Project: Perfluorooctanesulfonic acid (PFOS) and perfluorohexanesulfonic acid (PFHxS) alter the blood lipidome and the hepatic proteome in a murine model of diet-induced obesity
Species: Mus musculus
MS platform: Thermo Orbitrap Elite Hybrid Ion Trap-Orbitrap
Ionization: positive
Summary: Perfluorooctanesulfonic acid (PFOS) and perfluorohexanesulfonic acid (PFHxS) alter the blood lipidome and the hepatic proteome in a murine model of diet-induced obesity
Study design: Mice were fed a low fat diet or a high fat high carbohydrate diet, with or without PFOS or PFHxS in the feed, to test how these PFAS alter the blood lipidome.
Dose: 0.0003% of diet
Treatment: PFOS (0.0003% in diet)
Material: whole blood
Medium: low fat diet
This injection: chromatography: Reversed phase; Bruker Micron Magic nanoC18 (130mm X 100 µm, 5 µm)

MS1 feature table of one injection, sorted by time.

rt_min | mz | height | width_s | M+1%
45.49 | 513.143 | 1.6e4 | 21 | -
45.49 | 758.568 | 1.5e4 | 21 | -
45.49 | 625.037 | 1.5e4 | 33 | -
45.49 | 1170.275 | 1.4e4 | 16 | 88
45.49 | 593.596 | 1.2e4 | 41 | -
45.49 | 1169.275 | 1.2e4 | 21 | -
45.49 | 875.179 | 1.2e4 | 21 | -
45.49 | 571.185 | 1.2e4 | 21 | -
45.49 | 801.160 | 1.2e4 | 16 | -
45.49 | 853.228 | 1.1e4 | 21 | 61
45.49 | 721.201 | 1.1e4 | 25 | -
45.49 | 827.192 | 1.0e4 | 21 | -
45.49 | 442.011 | 9.9e3 | 115 | -
45.49 | 619.134 | 9.9e3 | 25 | -
45.49 | 730.138 | 9.8e3 | 16 | -
45.49 | 507.066 | 9.6e3 | 29 | -
45.49 | 535.969 | 9.5e3 | 115 | -
45.49 | 552.019 | 9.3e3 | 111 | -
45.49 | 573.146 | 8.0e3 | 29 | -
45.49 | 694.153 | 7.9e3 | 29 | -
45.49 | 663.160 | 7.8e3 | 21 | -
45.49 | 688.161 | 7.7e3 | 33 | -
45.49 | 753.174 | 7.6e3 | 21 | -
45.49 | 699.057 | 7.5e3 | 115 | -
45.49 | 814.631 | 7.1e3 | 29 | -
45.49 | 581.084 | 7.0e3 | 25 | -
45.49 | 421.992 | 6.9e3 | 50 | -
45.49 | 691.714 | 6.2e3 | 25 | -
45.49 | 641.069 | 6.2e3 | 29 | -
45.56 | 693.116 | 2.7e4 | 21 | 55
45.56 | 547.093 | 1.9e4 | 17 | -
45.56 | 525.111 | 1.3e4 | 21 | -
45.56 | 984.253 | 1.3e4 | 33 | -
45.56 | 559.131 | 9.0e3 | 21 | -
45.56 | 519.102 | 7.6e3 | 29 | -
45.70 | 385.117 | 5.8e3 | 33 | -
45.83 | 370.085 | 3.9e3 | 16 | -
45.97 | 375.102 | 9.9e3 | 49 | -
45.97 | 414.057 | 7.7e3 | 25 | -
46.04 | 427.925 | 1.3e4 | 37 | -
46.04 | 384.041 | 1.1e4 | 41 | -
46.04 | 508.083 | 8.3e3 | 103 | -
46.04 | 354.193 | 6.9e3 | 29 | -
46.04 | 1173.253 | 6.7e3 | 82 | -
46.04 | 673.169 | 6.1e3 | 25 | -
46.11 | 506.087 | 3.0e4 | 82 | -
46.11 | 369.122 | 2.5e4 | 139 | 19
46.11 | 713.162 | 1.9e4 | 37 | -
46.11 | 417.017 | 9.2e3 | 115 | -
46.11 | 783.571 | 7.4e3 | 74 | -
46.11 | 435.086 | 6.3e3 | 41 | -
46.11 | 354.347 | 6.3e3 | 37 | -
46.18 | 636.162 | 1.7e4 | 37 | 52
46.18 | 491.035 | 1.4e4 | 49 | -
46.18 | 1025.237 | 1.0e4 | 74 | -
46.18 | 360.063 | 9.4e3 | 110 | -
46.18 | 457.083 | 8.9e3 | 62 | -
46.18 | 1065.228 | 7.1e3 | 70 | -
46.18 | 683.006 | 6.9e3 | 62 | -
46.18 | 367.336 | 6.9e3 | 45 | -
46.18 | 383.331 | 6.9e3 | 115 | -
46.18 | 550.058 | 6.7e3 | 41 | -
46.18 | 490.092 | 6.0e3 | 41 | -
46.18 | 655.102 | 5.2e3 | 24 | -
46.25 | 650.178 | 3.1e4 | 70 | -
46.25 | 1333.342 | 1.7e4 | 78 | -
46.25 | 1056.272 | 1.6e4 | 74 | -
46.25 | 988.208 | 1.5e4 | 70 | -
46.25 | 634.149 | 1.4e4 | 45 | -
46.25 | 507.108 | 1.1e4 | 49 | -
46.25 | 582.102 | 9.7e3 | 41 | -
46.25 | 529.155 | 7.8e3 | 37 | -
46.32 | 587.162 | 2.1e4 | 41 | 41
46.32 | 694.153 | 1.6e4 | 61 | -
46.32 | 400.005 | 7.7e3 | 102 | -
46.32 | 1045.262 | 7.2e3 | 37 | -
46.32 | 821.207 | 7.0e3 | 29 | -
46.32 | 759.571 | 6.3e3 | 70 | -
46.32 | 1410.361 | 5.4e3 | 57 | -
46.45 | 732.552 | 5.5e3 | 37 | -
46.52 | 913.212 | 3.0e4 | 74 | 47
46.52 | 1062.228 | 2.3e4 | 74 | 90
46.52 | 1294.361 | 2.3e4 | 74 | -
46.52 | 987.207 | 1.9e4 | 65 | -
46.52 | 860.181 | 1.8e4 | 69 | -
46.52 | 852.228 | 1.1e4 | 65 | -
46.52 | 990.208 | 1.1e4 | 94 | -
46.52 | 839.173 | 1.1e4 | 74 | 66
46.52 | 695.152 | 8.6e3 | 33 | -
46.52 | 1375.334 | 7.3e3 | 45 | -
46.52 | 1409.362 | 6.1e3 | 98 | -
46.58 | 541.174 | 5.6e3 | 41 | -
46.72 | 381.298 | 1.4e4 | 20 | -
46.79 | 598.133 | 2.9e4 | 74 | -
46.79 | 951.215 | 2.8e4 | 74 | -
46.79 | 693.116 | 2.4e4 | 66 | 53
46.79 | 678.177 | 1.4e4 | 37 | -
46.79 | 688.161 | 1.3e4 | 21 | -
46.79 | 567.068 | 1.2e4 | 82 | -
46.79 | 1231.295 | 1.1e4 | 94 | -
46.79 | 1025.214 | 8.5e3 | 41 | -
46.79 | 841.171 | 8.4e3 | 57 | -
46.79 | 354.337 | 6.4e3 | 66 | -
46.79 | 1193.300 | 6.2e3 | 57 | -
46.79 | 1210.269 | 5.9e3 | 37 | -
46.79 | 1026.233 | 5.4e3 | 33 | -
46.86 | 478.000 | 1.4e4 | 131 | -
46.86 | 989.207 | 1.4e4 | 74 | -
46.86 | 861.180 | 9.2e3 | 45 | -
46.86 | 705.131 | 8.7e3 | 57 | -
46.86 | 421.992 | 5.6e3 | 61 | -
46.93 | 984.274 | 7.3e3 | 119 | -
46.93 | 1084.256 | 5.7e3 | 37 | -
46.93 | 536.967 | 5.5e3 | 69 | -
47.00 | 1077.303 | 1.5e4 | 69 | -
47.00 | 853.248 | 9.1e3 | 20 | -
47.07 | 933.221 | 3.1e4 | 74 | -
47.07 | 1061.228 | 2.4e4 | 74 | -
47.07 | 1230.296 | 2.2e4 | 74 | -
47.07 | 1009.237 | 2.2e4 | 65 | 36
47.07 | 916.189 | 2.2e4 | 74 | 51
47.07 | 970.243 | 1.9e4 | 74 | -
47.07 | 571.185 | 1.8e4 | 29 | -
47.07 | 358.048 | 1.7e4 | 118 | -
47.07 | 952.215 | 1.6e4 | 78 | -
47.07 | 640.072 | 1.4e4 | 78 | 61
47.07 | 785.129 | 1.2e4 | 78 | 57
47.07 | 529.120 | 9.9e3 | 53 | -
47.07 | 1374.336 | 9.0e3 | 57 | -
47.07 | 507.066 | 8.9e3 | 45 | -
47.07 | 462.948 | 8.1e3 | 102 | -
47.07 | 737.178 | 7.9e3 | 119 | -
47.07 | 771.077 | 7.5e3 | 69 | -
47.07 | 366.013 | 7.3e3 | 49 | -
47.07 | 631.188 | 7.1e3 | 61 | -
47.07 | 417.070 | 6.8e3 | 49 | -
47.07 | 795.220 | 6.8e3 | 20 | -
47.07 | 683.006 | 6.1e3 | 24 | -
47.07 | 490.092 | 5.9e3 | 45 | -
47.07 | 487.075 | 5.5e3 | 20 | -
47.13 | 363.022 | 1.5e4 | 106 | -
47.13 | 427.924 | 1.5e4 | 49 | -
47.13 | 363.251 | 9.4e3 | 20 | -
47.13 | 651.573 | 9.3e3 | 24 | -
47.13 | 414.057 | 7.8e3 | 45 | -
47.13 | 354.193 | 7.7e3 | 41 | -
47.13 | 485.151 | 6.1e3 | 53 | -
47.13 | 370.122 | 5.6e3 | 61 | -
47.13 | 457.083 | 5.4e3 | 61 | -
47.20 | 716.227 | 1.6e4 | 41 | -
47.27 | 673.168 | 7.2e3 | 41 | -
47.67 | 639.628 | 2.3e4 | 54 | -
47.67 | 843.170 | 4.1e3 | 25 | -
47.88 | 915.190 | 3.0e4 | 49 | -
47.88 | 1294.361 | 2.2e4 | 53 | 118
47.88 | 1056.273 | 1.8e4 | 50 | 103
47.88 | 988.210 | 1.6e4 | 53 | -
47.88 | 982.253 | 1.4e4 | 50 | 87
47.88 | 983.277 | 1.3e4 | 57 | -
47.88 | 1136.248 | 9.3e3 | 41 | -
47.88 | 770.132 | 7.3e3 | 58 | -
47.88 | 783.572 | 7.1e3 | 53 | -
47.88 | 840.174 | 6.4e3 | 42 | -
47.88 | 848.271 | 6.3e3 | 34 | -
47.88 | 698.218 | 5.6e3 | 58 | -
47.88 | 402.345 | 5.4e3 | 25 | -
47.95 | 1095.256 | 2.4e4 | 54 | 106
47.95 | 853.229 | 2.2e4 | 58 | 80
47.95 | 786.599 | 1.8e4 | 58 | -
47.95 | 1044.261 | 1.2e4 | 46 | -
47.95 | 789.618 | 1.2e4 | 58 | -
47.95 | 1119.280 | 7.4e3 | 54 | -
47.95 | 835.220 | 6.6e3 | 34 | -
47.95 | 720.589 | 5.7e3 | 29 | -
47.95 | 705.131 | 5.1e3 | 42 | -
48.02 | 852.229 | 2.5e4 | 58 | -
48.02 | 1231.418 | 8.5e3 | 46 | 94
48.02 | 767.171 | 6.6e3 | 54 | -
48.02 | 1156.399 | 5.4e3 | 54 | -
48.02 | 655.103 | 5.4e3 | 62 | -
48.09 | 1296.361 | 3.1e4 | 37 | 58
48.09 | 1334.344 | 2.5e4 | 37 | -
48.09 | 735.572 | 1.1e4 | 66 | -
48.09 | 1409.362 | 9.5e3 | 21 | -
48.09 | 752.195 | 9.0e3 | 50 | 67
48.09 | 1024.214 | 8.2e3 | 29 | -
48.09 | 670.155 | 8.2e3 | 46 | 68
48.09 | 901.211 | 7.7e3 | 58 | -
48.09 | 1157.399 | 7.7e3 | 46 | -
48.09 | 541.175 | 7.3e3 | 41 | -
48.09 | 1230.418 | 6.8e3 | 50 | -
48.09 | 714.108 | 6.6e3 | 62 | -
48.09 | 740.265 | 6.1e3 | 37 | -
48.09 | 732.553 | 6.1e3 | 70 | -
48.09 | 1060.274 | 5.9e3 | 42 | -
48.09 | 515.412 | 5.8e3 | 99 | -
48.09 | 633.092 | 5.8e3 | 37 | -
48.09 | 1085.379 | 5.6e3 | 33 | -
48.09 | 638.161 | 4.8e3 | 37 | -
48.16 | 450.096 | 4.3e3 | 29 | -
